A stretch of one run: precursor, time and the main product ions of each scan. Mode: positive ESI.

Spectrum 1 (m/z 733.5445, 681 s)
109.1014 4
175.1320 6
183.0397 4
199.1361 4
205.0501 4
229.0917 6
234.1270 6
252.1821 8
253.1776 4
313.1422 8
342.2027 8
495.3050 3
581.3326 5
730.4193 3
731.3842 7
731.5450 6
731.6827 4
733.5453 100

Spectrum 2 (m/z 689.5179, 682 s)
121.0987 1
194.0982 1
229.0852 8
230.0887 2
257.3125 1
265.1473 1
349.1447 1
350.1478 1
403.1829 3
428.1352 1
441.3681 1
601.4952 1
686.3587 1
686.5178 1
687.3347 1
687.3884 1
687.5096 2
689.5166 100

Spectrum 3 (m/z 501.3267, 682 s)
123.0373 3
157.0888 4
194.0971 4
195.1033 4
205.0865 6
207.0962 3
219.1051 3
220.1120 16
221.1173 3
234.1256 21
235.1369 23
236.1449 4
250.1173 3
250.1596 100
251.1619 23
318.2227 4
498.2732 4
499.3920 3

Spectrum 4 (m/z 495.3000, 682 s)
95.0846 7
113.0545 4
181.0872 4
195.0873 4
196.1058 3
225.0982 4
234.1277 8
250.1339 4
250.1616 29
281.1374 4
335.1248 22
435.2037 3
492.3835 4
493.1841 7
493.2333 4
493.2753 4
493.3654 6
495.2993 100

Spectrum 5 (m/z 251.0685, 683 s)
83.0826 22
121.0316 26
155.9722 28
168.0827 30
178.0782 19
179.0650 21
190.9090 21
191.0722 21
195.0658 100
209.1115 23
219.0994 40
220.1172 36
221.1137 21
233.1308 36
234.1248 50
235.1396 49
249.1459 19
251.0657 99

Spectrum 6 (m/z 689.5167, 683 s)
109.1045 2
134.0646 2
229.0855 3
245.0785 3
285.0576 2
311.1509 2
335.1232 2
349.1445 3
374.2007 4
375.1993 2
375.2189 2
403.1836 3
625.2750 2
686.3442 7
686.5146 3
687.3519 4
687.4695 3
689.5164 100

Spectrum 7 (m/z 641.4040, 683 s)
85.0642 19
89.0583 4
121.0275 7
169.1235 100
170.1262 14
257.0805 5
259.0926 4
266.1529 5
271.0928 5
289.1429 26
290.1473 9
313.1438 49
314.1438 7
539.2554 5
623.5196 7
624.3842 4
638.3816 7
639.3965 4

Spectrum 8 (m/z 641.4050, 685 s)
85.0664 20
123.0426 15
123.1139 13
169.1223 100
191.1076 14
209.0814 18
259.0895 14
284.1678 21
313.1441 49
332.2686 14
340.1184 13
583.2725 13
624.5241 14
638.2834 14
638.3822 28
639.3018 13
639.3596 32
639.4916 18

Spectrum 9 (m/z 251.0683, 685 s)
90.9777 13
97.0986 7
104.0646 8
135.0551 10
142.0750 7
181.0908 7
192.1119 6
193.0859 11
195.0674 19
196.1118 10
218.0965 8
220.0655 7
220.1156 11
234.1255 29
235.1311 13
236.1321 13
248.1482 8
251.0701 100

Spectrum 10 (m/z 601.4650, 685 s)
125.0570 3
147.0437 3
147.0791 1
214.1240 2
233.0779 1
265.0844 2
288.0896 1
313.1469 2
345.2363 11
346.2386 2
381.2080 3
475.1289 1
530.3375 1
598.3239 3
598.4526 3
599.2644 32
599.4493 5
601.4656 100

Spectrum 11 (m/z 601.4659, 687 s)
81.0309 2
83.0507 2
153.0540 2
161.1005 2
181.0877 2
187.0423 1
217.0957 2
243.1722 2
294.0756 2
313.1460 3
314.1432 3
345.2435 6
381.2107 2
571.2324 2
598.4480 5
599.2615 54
599.4528 3
601.4656 100

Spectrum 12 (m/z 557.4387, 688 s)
121.0301 2
123.0391 1
161.1318 2
163.1485 2
203.0734 2
297.1219 2
327.1632 2
328.1998 1
339.1517 2
377.2650 2
378.2707 2
381.2081 5
396.2547 8
397.2699 2
555.2499 2
555.2856 2
555.4044 2
557.4410 100

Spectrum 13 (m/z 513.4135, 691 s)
221.1196 1
229.0461 2
229.0902 2
234.1303 2
235.1392 1
250.1608 6
251.1729 3
252.1809 3
258.0768 1
259.0982 11
262.2491 2
299.0824 1
354.1289 2
511.2694 2
511.3260 1
511.3687 1
511.4965 1
513.4125 100

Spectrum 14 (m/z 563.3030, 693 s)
404.1981 2
405.2081 7
419.2252 5
420.2282 4
433.1984 6
433.2383 4
434.2472 3
435.2537 10
436.2574 2
447.2181 12
448.2203 4
461.2320 3
462.2379 3
535.2658 4
535.3087 5
536.2681 2
536.3068 3
563.3016 100

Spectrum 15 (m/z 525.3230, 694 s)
79.0549 1
93.0683 1
97.0237 1
109.1030 1
121.0647 1
163.1480 1
196.1700 1
213.1174 1
247.0994 1
253.1066 1
268.1028 1
268.1884 1
494.3497 1
495.1930 1
523.2462 1
523.3212 1
523.3723 2
525.3217 100

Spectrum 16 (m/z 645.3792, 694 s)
95.0877 3
201.0526 2
203.0353 4
215.0355 5
229.0489 4
245.0796 6
257.0807 16
258.0847 3
259.0935 3
271.0946 10
313.1442 100
314.1493 20
315.1518 3
645.3771 10

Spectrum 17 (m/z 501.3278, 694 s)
194.0981 2
195.1043 3
204.0810 2
205.0887 3
218.0972 2
220.1122 14
234.1271 20
235.1338 18
236.1418 3
250.1595 100
251.1635 17
252.1754 5

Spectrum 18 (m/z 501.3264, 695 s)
123.0412 6
194.0952 4
195.1030 4
196.1125 4
204.0806 5
206.0928 5
220.1147 9
229.0889 11
234.1276 28
235.1355 7
250.1590 100
251.1631 30
252.1706 3
259.1000 5
318.2207 6
443.3257 5
471.3239 5
499.2531 4

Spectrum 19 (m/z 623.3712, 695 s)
327.1601 2
403.1880 100
404.1903 26
405.1944 6
460.2256 2
506.2395 2
561.2823 3
562.2914 2
621.3056 8
623.3719 90

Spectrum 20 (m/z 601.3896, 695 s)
215.0352 2
241.0858 3
255.1026 2
283.0988 4
297.1519 3
325.1459 14
339.1579 8
340.1643 5
353.2103 7
381.2067 100
382.2100 32
383.2104 5
601.3913 45

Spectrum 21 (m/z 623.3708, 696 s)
403.1877 100
404.1934 27
405.1978 5
421.1998 2
621.3013 6
623.3733 100

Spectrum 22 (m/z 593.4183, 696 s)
121.0256 9
123.0415 4
145.1015 3
159.1196 3
259.1039 4
310.3117 4
311.3030 3
335.1251 3
373.2347 11
375.2538 9
389.2332 4
461.2268 4
503.2497 3
590.4225 3
591.2764 3
591.4040 5
591.4773 4
593.4178 100

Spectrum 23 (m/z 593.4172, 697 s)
121.0295 9
149.1358 4
196.1123 3
223.0956 3
259.1004 3
287.1003 2
350.1436 3
351.2113 3
373.2307 15
375.2473 5
389.2310 4
391.2339 3
415.1520 4
461.2322 3
590.4622 3
591.3113 3
591.4080 5
593.4233 100

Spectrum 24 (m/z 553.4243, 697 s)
81.0684 14
95.0828 14
111.1187 11
119.0845 26
121.1000 21
123.0409 20
166.0481 29
235.1361 19
296.2578 14
333.2471 18
377.2749 12
381.2000 22
396.2570 22
550.4294 11
550.6258 92
551.4513 12
551.6296 48
553.4265 100

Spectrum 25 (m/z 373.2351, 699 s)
109.1057 19
117.0554 17
119.0832 13
147.0644 15
147.1220 18
180.9648 12
212.1440 15
254.1181 12
268.9824 13
280.1255 14
312.2885 12
323.1799 17
343.0777 13
353.0598 13
353.3253 14
371.1810 13
371.2059 15
373.2366 100

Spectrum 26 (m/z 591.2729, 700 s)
137.1042 7
213.0524 6
235.1029 6
237.1422 5
259.0942 6
285.1322 9
335.2153 5
345.2339 6
349.1223 6
349.1397 6
373.2351 10
389.2263 5
404.1741 7
461.2466 7
589.2751 5
589.3818 10
589.5094 5
591.2727 100

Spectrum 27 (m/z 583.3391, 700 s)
121.1010 1
219.1040 1
250.1620 1
259.0960 1
265.0831 12
266.0931 2
327.1626 1
341.2352 1
481.2335 1
494.2446 2
495.2535 1
497.2322 1
512.2520 5
513.2584 4
514.2682 1
581.3247 11
581.4184 1
583.3400 100

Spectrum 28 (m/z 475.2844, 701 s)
187.0400 5
187.0770 5
203.0336 4
214.0621 4
215.0344 11
229.0515 7
243.0657 3
245.0771 6
257.0812 13
258.0869 3
259.0971 3
271.0965 8
313.1435 100
314.1477 15
315.1468 6
473.2467 5
473.3082 3
473.3523 3

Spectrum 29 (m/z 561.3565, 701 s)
189.0527 13
203.0320 21
251.1096 11
267.1028 9
277.0880 8
279.1020 53
280.1047 11
305.1150 23
317.1182 24
319.1317 11
321.1139 26
333.1129 21
357.1495 10
525.3367 8
526.3401 8
543.3482 100
544.3494 50
545.3529 10

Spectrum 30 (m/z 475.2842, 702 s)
173.0581 3
197.0873 3
203.0308 4
215.0343 4
217.0494 5
229.0819 3
242.0543 3
245.0833 6
251.0686 12
257.0812 22
258.0858 5
259.0913 2
269.0958 2
271.0972 6
273.1001 4
313.1429 100
314.1473 20
473.3932 3

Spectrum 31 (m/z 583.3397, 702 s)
265.0839 13
266.0854 2
327.1639 1
494.2401 1
512.2503 1
513.2599 1
581.3226 3
583.3397 100

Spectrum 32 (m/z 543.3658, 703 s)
121.0282 100
122.0320 12
189.0911 17
257.0813 9
313.1457 6
475.2809 3

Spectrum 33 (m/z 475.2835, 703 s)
203.0353 5
215.0332 7
217.0474 2
229.0496 4
229.0850 3
231.0576 2
245.0799 2
251.0636 2
257.0806 26
258.0829 3
271.0964 7
313.1434 100
314.1476 23
473.3831 2

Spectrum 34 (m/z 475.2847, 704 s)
81.0711 4
188.0446 2
201.0552 2
203.0307 2
215.0357 2
215.0674 3
217.0503 3
229.0844 4
243.0973 3
257.0794 17
271.0965 17
272.0982 3
313.1449 100
314.1475 24
315.1411 2

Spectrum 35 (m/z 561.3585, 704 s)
166.0504 15
189.0530 15
203.0342 23
208.0881 15
267.1070 12
277.0887 16
279.1032 26
280.1042 17
305.1198 41
317.1193 18
318.1248 13
321.1125 25
333.1139 19
358.1479 12
543.3498 100
544.3506 38
545.3494 15
561.3523 15

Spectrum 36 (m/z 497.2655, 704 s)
109.1008 16
169.0574 15
180.0812 19
181.0873 17
207.1024 18
209.0761 14
251.1295 14
260.1048 16
307.1247 15
335.1228 100
336.1299 38
359.1489 14
365.2208 15
374.1774 15
375.1759 16
391.3509 14
495.2004 18
497.2718 44

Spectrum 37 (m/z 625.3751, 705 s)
83.0858 1
99.0470 1
109.1024 2
119.0823 2
139.0748 2
161.1312 1
210.0975 2
269.2483 2
313.1493 2
340.1642 2
403.1920 2
404.1931 2
405.2027 1
449.2319 2
622.0244 4
622.3008 2
623.3580 14
625.3741 100

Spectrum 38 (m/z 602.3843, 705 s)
115.0739 49
121.0278 37
150.0538 21
166.0506 25
233.0815 32
278.1046 35
339.1555 23
349.1446 24
381.2081 59
382.2047 21
440.2451 100
441.2465 30
442.2587 25
543.3725 20
561.3019 21
565.3306 23
599.2952 22
602.3878 71

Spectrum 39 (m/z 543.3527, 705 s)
81.0725 8
217.0909 10
260.0990 9
282.0840 24
283.0905 19
313.1465 21
327.1584 77
328.1577 12
329.1617 11
381.2051 38
382.2097 35
407.2146 9
540.3173 21
540.5325 12
541.2319 12
541.2643 11
541.3081 15
543.3456 100

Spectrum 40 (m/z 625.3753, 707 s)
123.0423 1
241.1827 1
254.9276 1
269.9395 1
283.1507 1
323.1488 1
381.2096 1
403.1852 4
445.2050 1
497.4191 1
622.0402 1
622.3560 3
622.4758 1
623.3027 2
623.3703 9
623.4941 1
623.6161 1
625.3755 100

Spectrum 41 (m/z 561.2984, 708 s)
313.1389 1
322.2528 1
381.2077 3
403.1888 41
404.1927 13
405.1923 2
558.3969 1
559.3171 1
559.4142 1
559.5109 3
561.2987 100

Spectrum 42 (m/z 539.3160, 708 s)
257.0762 3
269.0847 3
272.0573 2
281.0792 19
282.0860 3
283.0979 5
299.0904 2
313.1444 3
325.1414 12
339.1640 5
351.1514 2
353.2132 7
354.2191 2
381.2067 100
382.2075 29
383.2109 6
537.3219 21
539.3177 64

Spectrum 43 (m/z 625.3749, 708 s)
110.0394 1
167.1057 1
179.0708 1
257.0819 2
341.1514 1
375.8284 1
381.2077 1
403.1856 5
404.1880 2
555.2257 1
557.2318 1
622.0273 3
622.3088 1
622.4848 1
623.0339 1
623.3660 12
623.4484 1
625.3772 100

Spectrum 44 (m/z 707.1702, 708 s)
223.0649 2
227.0700 3
245.0796 2
251.0723 3
269.0835 2
285.0209 2
299.0591 2
351.1210 9
352.1214 3
357.0709 3
358.0669 2
365.1744 2
373.0992 3
445.1275 2
446.1317 2
705.3973 11
705.4872 3
707.1701 100

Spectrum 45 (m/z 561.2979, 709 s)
107.0863 2
241.0449 2
279.1007 2
313.1442 4
322.2536 4
323.2621 1
381.2075 11
382.2135 5
403.1873 71
404.1924 19
405.1956 4
406.1930 3
558.3998 5
559.1266 2
559.3477 4
559.5066 3
561.2985 100

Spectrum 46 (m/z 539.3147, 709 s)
209.0816 3
255.1039 4
257.0789 6
281.0789 36
282.0825 5
282.2762 5
283.0924 4
299.0880 7
313.1423 6
325.1426 8
339.1526 9
340.1669 4
353.2086 5
381.2052 100
382.2106 29
383.2134 6
537.3220 37
539.3154 62

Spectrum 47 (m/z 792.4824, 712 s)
121.0279 33
161.1332 11
172.0745 34
176.0930 8
185.0839 8
238.1206 7
311.1877 6
312.1936 38
313.1405 10
313.2003 7
328.1976 9
331.2682 8
396.2459 11
519.2892 13
558.3954 20
734.3285 8
790.4596 7
792.4813 100

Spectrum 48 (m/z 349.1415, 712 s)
93.0714 4
114.9391 2
129.0663 3
149.0884 3
158.0659 3
162.1357 2
187.1486 3
193.0095 3
235.0969 2
246.0736 2
265.1815 2
269.7817 3
283.1176 2
293.2113 3
308.9516 3
344.9489 2
346.3273 3
349.1436 100

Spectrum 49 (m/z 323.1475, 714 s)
183.0779 14
199.0409 19
211.0759 18
215.0325 11
217.0486 13
227.0687 19
239.0733 44
239.1127 14
241.0491 51
255.0656 20
271.0961 23
281.0782 82
285.1121 13
294.0747 34
297.1133 43
299.0962 10
321.2417 14
323.1483 100

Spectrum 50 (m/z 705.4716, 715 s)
123.0393 3
189.0545 4
264.1757 2
267.1628 2
322.1172 2
353.2592 3
373.2393 5
381.2201 2
485.2011 3
576.5088 5
577.5143 3
633.2357 4
634.2677 3
702.3130 3
702.3738 2
703.3491 2
703.5712 2
705.4718 100

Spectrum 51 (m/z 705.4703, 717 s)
95.0831 1
181.0954 1
189.0579 2
313.1438 2
319.2755 1
325.1534 1
349.2365 2
355.2232 1
371.0877 1
373.2419 2
447.2127 1
576.5031 2
643.4194 1
702.4578 1
703.3394 1
703.5024 2
703.5499 1
705.4709 100

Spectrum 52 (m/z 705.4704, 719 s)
95.0856 5
121.1004 4
189.0551 7
243.1011 3
251.1571 3
292.1050 3
309.1665 3
317.2299 3
338.1409 3
340.3544 3
399.2086 3
485.1908 4
576.5031 6
701.5448 3
703.3461 6
703.3884 4
703.4540 3
705.4707 100

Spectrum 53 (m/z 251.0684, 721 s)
90.9856 16
136.8541 16
137.0626 19
171.1034 11
182.0974 9
194.0855 15
195.0658 41
203.0119 11
207.9909 9
208.1417 11
209.1274 10
235.1267 4
237.1476 15
251.0694 100

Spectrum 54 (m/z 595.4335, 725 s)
121.1035 4
166.0891 3
259.0947 7
310.3133 5
313.1378 3
313.2714 2
331.2613 3
371.2000 3
375.2495 23
376.2475 6
377.2554 3
381.2074 7
592.4928 6
593.2723 10
593.4187 6
593.4977 4
593.5875 5
595.4357 100

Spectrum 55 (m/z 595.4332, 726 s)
95.0864 3
123.0409 3
259.1013 4
295.1227 3
310.3105 10
341.1584 3
366.2044 3
375.2489 17
376.2534 3
377.2648 4
381.2045 5
592.1960 3
592.4913 26
593.2717 6
593.3987 7
593.4938 14
593.5960 4
595.4337 100

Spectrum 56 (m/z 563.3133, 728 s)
79.0541 2
223.1534 2
229.0832 2
283.2810 2
310.3089 2
327.3395 2
334.1207 3
348.1416 2
403.1881 38
404.1919 17
463.3627 2
546.4887 2
560.4624 6
560.5261 2
561.1440 2
561.4087 2
561.4503 3
563.3145 100

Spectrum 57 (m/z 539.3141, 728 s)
248.2410 10
255.0998 9
257.0810 10
262.2542 22
281.0766 35
282.2784 17
299.0841 11
313.1432 23
325.1487 19
339.1569 12
381.2063 100
382.2064 24
499.2827 9
502.4639 10
520.4728 15
521.4755 11
537.5285 11
539.3155 29

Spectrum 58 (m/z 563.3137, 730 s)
123.0771 2
135.1145 2
282.2837 3
283.2766 2
334.1217 9
335.1264 12
403.1888 44
404.1949 13
405.2032 3
463.3557 3
526.4558 1
560.4712 3
560.5153 2
561.2556 2
561.2874 2
561.4296 2
561.4766 2
563.3151 100

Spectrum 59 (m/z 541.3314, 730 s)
161.1311 6
243.1002 5
257.0819 13
258.0862 4
259.0963 6
271.0970 5
281.0775 63
282.0820 9
299.0891 5
313.1438 52
314.1413 14
325.1430 7
339.1565 4
381.2071 100
382.2117 18
520.4739 6
539.3115 36
541.3314 58

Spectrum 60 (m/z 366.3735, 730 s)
83.0847 17
96.0535 7
97.1020 9
109.0989 11
114.0895 11
123.0433 7
135.1148 10
149.1325 8
167.1849 8
177.0871 7
179.0683 9
191.9873 7
195.0684 8
230.0900 7
237.0996 10
331.3361 10
349.3507 18
366.3695 100

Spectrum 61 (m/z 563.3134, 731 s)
121.0257 1
151.0735 1
229.0861 2
282.2919 1
310.3130 1
334.1187 6
335.1262 5
403.1890 50
404.1901 16
463.3542 1
560.4416 1
560.5191 2
561.2792 2
561.3703 1
561.4050 2
561.4492 3
561.5109 1
563.3139 100

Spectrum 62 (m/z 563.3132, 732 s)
334.1136 1
403.1884 38
404.1926 10
405.1986 2
563.3135 100

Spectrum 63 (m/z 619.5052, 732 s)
101.0676 4
240.1086 3
311.1914 3
347.2495 3
403.1858 12
495.4103 4
545.4437 3
546.4338 4
563.3074 4
602.4918 5
616.5051 7
616.5712 4
617.1026 3
617.2894 4
617.3479 5
617.3936 4
617.4925 91
619.5047 100

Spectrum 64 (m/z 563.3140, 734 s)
403.1887 39
404.1930 12
405.1960 2
563.3141 100

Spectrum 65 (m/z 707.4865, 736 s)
123.0364 1
161.1360 1
259.0938 1
266.1642 1
271.0967 1
367.2754 1
373.2359 2
374.2368 1
375.2597 2
381.2045 2
445.3709 1
469.3671 1
470.3450 1
563.5257 1
664.5613 1
705.3784 2
705.4724 1
707.4871 100

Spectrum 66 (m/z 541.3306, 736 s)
123.0394 6
128.0640 3
177.0960 3
241.0836 4
269.0739 5
281.0801 38
282.0839 9
282.2749 3
283.0882 4
299.0909 4
300.0959 4
325.1451 11
335.1260 12
339.1635 5
381.2047 49
382.2132 16
539.3129 100
541.3305 24

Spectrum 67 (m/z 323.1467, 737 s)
155.0847 23
165.0560 12
183.0800 12
200.0464 12
213.0599 13
227.0679 11
239.0697 32
241.0484 55
243.0710 12
255.0654 25
271.1021 17
281.0812 89
282.0832 23
285.1104 15
294.0748 25
297.1098 29
321.1632 17
323.1441 100

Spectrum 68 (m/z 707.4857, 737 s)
181.0917 1
259.0943 1
283.1112 1
319.1942 1
325.1495 1
335.1185 1
354.1189 1
358.2466 1
373.2373 1
374.2395 1
375.2513 1
445.2981 1
632.6086 1
703.5314 1
704.6011 1
705.4031 2
705.4933 1
707.4868 100

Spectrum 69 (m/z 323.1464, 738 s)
155.0845 13
159.0470 10
203.0350 13
211.0733 10
213.0529 11
229.0502 10
239.0699 23
241.0485 18
253.0844 20
255.0613 24
271.0993 27
281.0790 89
282.0832 21
294.0759 18
297.1080 16
299.0861 16
321.1591 11
323.1482 100

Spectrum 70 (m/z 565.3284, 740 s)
229.0916 4
253.1420 4
281.3142 3
282.2793 4
305.2285 4
309.3165 3
311.3116 4
313.2739 5
333.3060 3
334.1175 5
335.1230 10
381.2046 6
403.1895 75
404.1903 22
405.2005 5
563.3146 100
563.4206 10
565.3290 59

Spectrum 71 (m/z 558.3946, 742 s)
81.0685 5
107.0858 4
121.0287 35
122.0591 3
150.0546 9
151.0617 3
163.1494 10
166.0502 51
167.0528 6
229.0846 3
295.1652 4
328.1883 10
396.2536 100
397.2609 21
398.2594 3
403.1889 65
404.1974 5
558.3949 9

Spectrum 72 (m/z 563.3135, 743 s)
403.1894 55
404.1927 16
405.1944 3
563.3146 100

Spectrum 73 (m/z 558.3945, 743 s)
81.0692 3
107.0852 4
121.0284 16
122.0314 2
150.0547 6
161.1335 3
163.1494 7
166.0495 36
167.0512 6
328.1927 3
396.2541 56
397.2549 17
403.1880 100
404.1978 6
555.2783 3
558.3961 15

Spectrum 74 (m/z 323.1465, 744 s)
153.0706 6
185.0612 6
203.0342 10
227.0747 12
239.0697 27
241.0499 18
255.0677 32
271.1000 12
281.0767 31
282.0836 9
285.1077 12
294.0811 14
297.1106 24
299.0802 7
311.1216 7
321.1695 16
321.2438 7
323.1473 100

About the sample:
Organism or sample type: Citrus sinensis
Acquired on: maXis 4G
Preparation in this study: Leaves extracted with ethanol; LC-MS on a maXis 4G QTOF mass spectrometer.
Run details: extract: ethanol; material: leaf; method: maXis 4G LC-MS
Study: UCR citrus survivor study orchard samples 2018
